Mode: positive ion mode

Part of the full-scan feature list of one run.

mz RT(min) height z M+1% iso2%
627.553 16.33 4.0e1 - - -
671.614 16.33 3.7e1 - - -
703.682 16.33 3.6e1 - - -
484.481 16.33 3.5e1 - - -
639.665 16.33 3.2e1 - - -
499.507 16.33 2.3e1 - - -
170.092 16.33 1.8e1 - - -
685.434 16.33 1.8e1 - - -
605.573 16.34 7.0e1 - - -
678.673 16.34 6.5e1 1 51 -
659.616 16.34 4.1e1 - - -
480.448 16.34 3.7e1 - - -
527.533 16.34 3.7e1 - - -
490.444 16.34 1.7e1 - - -
551.526 16.35 5.3e1 - - -
626.637 16.35 4.0e1 - - -
506.455 16.35 3.6e1 - - -
732.718 16.35 3.0e1 - - -
478.431 16.35 2.4e1 - - -
384.339 16.35 1.9e1 - - -
472.483 16.35 1.7e1 - - -
112.089 16.35 1.2e1 - - -
670.626 16.35 5.1e1 - - -
537.518 16.35 5.0e1 - - -
525.520 16.35 4.2e1 - - -
535.495 16.35 3.8e1 - - -
139.989 16.35 2.9e1 - - -
341.266 16.35 1.9e1 - - -
665.667 16.36 3.4e1 - - -
687.667 16.36 3.4e1 - - -
103.955 16.36 2.2e1 - - -
464.419 16.36 1.8e1 - - -
357.251 16.36 1.7e1 - - -
595.593 16.37 7.3e1 - - -
556.575 16.37 3.8e1 - - -
140.995 16.37 2.4e1 - - -
611.505 16.37 1.5e1 - - -
540.538 16.38 7.2e1 - - -
686.653 16.38 5.3e1 - - -
482.464 16.38 3.8e1 - - -
641.558 16.38 2.9e1 - - -
509.484 16.38 2.7e1 - - -
497.488 16.38 2.6e1 - - -
881.620 16.38 2.5e1 - - -
800.790 16.38 1.2e1 - - -
567.562 16.39 6.8e1 - - -
551.533 16.39 5.4e1 - - -
598.604 16.39 5.1e1 - - -
603.563 16.39 5.1e1 - - -
542.547 16.39 3.7e1 - - -
528.537 16.39 3.6e1 - - -
716.706 16.39 3.5e1 - - -
640.565 16.39 2.7e1 - - -
746.743 16.39 2.2e1 - - -
738.699 16.39 2.1e1 - - -
452.297 16.39 2.0e1 - - -
638.660 16.40 6.1e1 - - -
413.266 16.40 5.0e1 - - -
498.897 16.40 3.1e1 - - -
730.706 16.40 2.5e1 - - -
326.871 16.40 1.8e1 - - -
543.460 16.40 1.7e1 - - -
145.957 16.40 1.5e1 - - -
621.606 16.40 7.4e1 - - -
512.520 16.40 6.5e1 1 39 -
143.963 16.40 3.5e1 - - -
728.703 16.40 3.2e1 - - -
105.957 16.40 1.8e1 - - -
561.507 16.41 5.2e1 - - -
520.491 16.41 5.2e1 - - -
708.713 16.41 4.4e1 - - -
555.568 16.41 3.9e1 - - -
362.926 16.41 3.7e1 - - -
184.988 16.41 3.5e1 - - -
500.519 16.41 2.0e1 - - -
733.733 16.41 1.9e1 - - -
686.459 16.41 1.8e1 - - -
430.289 16.41 1.6e1 - - -
709.733 16.41 1.4e1 - - -
157.081 16.41 1.2e1 - - -
574.526 16.42 7.2e1 - - -
647.621 16.42 5.2e1 - - -
702.676 16.42 4.6e1 - - -
575.535 16.42 4.5e1 - - -
547.498 16.42 4.1e1 - - -
544.478 16.42 3.1e1 - - -
530.463 16.42 2.9e1 - - -
599.508 16.42 2.7e1 - - -
517.430 16.42 2.1e1 - - -
676.662 16.43 7.0e1 - - -
690.677 16.43 6.0e1 - - -
265.960 16.43 5.9e1 - - -
626.651 16.43 4.1e1 - - -
601.544 16.43 3.6e1 - - -
514.521 16.43 3.4e1 - - -
103.957 16.43 3.1e1 - - -
776.745 16.43 1.3e1 - - -
600.541 16.44 5.4e1 - - -
672.640 16.44 5.4e1 - - -
584.607 16.44 5.3e1 - - -
